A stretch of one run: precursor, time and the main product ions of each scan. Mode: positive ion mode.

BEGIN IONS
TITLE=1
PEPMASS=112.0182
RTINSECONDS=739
70.9424 29
70.9584 100
79.9972 42
88.0047 35
89.0024 999
97.0098 28
98.0076 517
100.0110 55
101.0115 28
112.0181 61
END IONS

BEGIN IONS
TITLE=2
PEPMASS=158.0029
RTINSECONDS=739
75.9359 29
78.9976 280
97.0080 672
106.9922 630
116.9611 29
120.0237 98
125.0026 999
130.0080 189
148.0184 164
158.0029 39
END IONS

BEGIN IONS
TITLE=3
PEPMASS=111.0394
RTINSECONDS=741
56.9655 45
60.0452 13
78.9996 40
84.9462 13
87.0046 43
88.0047 999
97.0099 537
99.0141 16
100.0119 17
106.0151 24
END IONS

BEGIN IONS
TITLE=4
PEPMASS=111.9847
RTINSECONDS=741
70.9425 50
70.9585 119
79.9970 51
88.0046 78
88.9691 31
89.0024 999
97.0101 49
98.0076 532
100.0112 57
107.0131 37
END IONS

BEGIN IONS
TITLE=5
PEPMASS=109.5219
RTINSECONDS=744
72.9375 35
77.9993 146
86.0068 17
87.0045 999
90.9481 17
96.0098 124
98.0139 14
END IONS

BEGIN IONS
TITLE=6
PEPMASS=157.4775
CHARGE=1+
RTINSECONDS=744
53.9398 450
74.9382 389
78.9976 258
97.0080 673
106.9922 661
115.9642 727
125.0026 999
126.9555 292
133.9501 158
133.9748 157
END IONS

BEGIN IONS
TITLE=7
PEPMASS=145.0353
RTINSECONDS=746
60.9872 39
62.9298 389
78.9976 55
97.0081 60
103.9559 150
104.0088 34
121.9663 999
122.0194 776
140.0299 47
145.0353 66
END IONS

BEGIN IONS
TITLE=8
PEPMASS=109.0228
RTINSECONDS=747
65.9929 22
67.0549 26
70.9424 48
71.9408 45
74.9981 76
77.0016 114
86.0068 999
88.9527 24
95.0120 140
98.0138 83
END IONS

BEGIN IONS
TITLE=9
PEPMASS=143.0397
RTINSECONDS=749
56.9430 146
72.9377 153
73.9381 112
78.9975 153
97.0080 300
102.0134 102
114.9664 209
118.9675 115
120.0237 999
138.0341 344
END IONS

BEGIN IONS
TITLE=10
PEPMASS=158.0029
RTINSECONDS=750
55.9351 28
74.9381 28
78.9975 268
97.0079 683
106.9922 664
120.0237 56
125.0026 999
130.0079 103
148.0184 95
158.0034 29
END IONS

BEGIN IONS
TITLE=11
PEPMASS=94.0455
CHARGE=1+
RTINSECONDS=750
62.0245 99
71.0297 999
80.0349 190
82.0142 11
END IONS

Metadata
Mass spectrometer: Q Exactive
Preparation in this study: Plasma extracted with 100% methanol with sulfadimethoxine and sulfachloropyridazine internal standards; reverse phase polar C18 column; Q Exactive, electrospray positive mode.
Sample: run type: pooled QC; method: polar C18, positive mode, Q Exactive
Dataset: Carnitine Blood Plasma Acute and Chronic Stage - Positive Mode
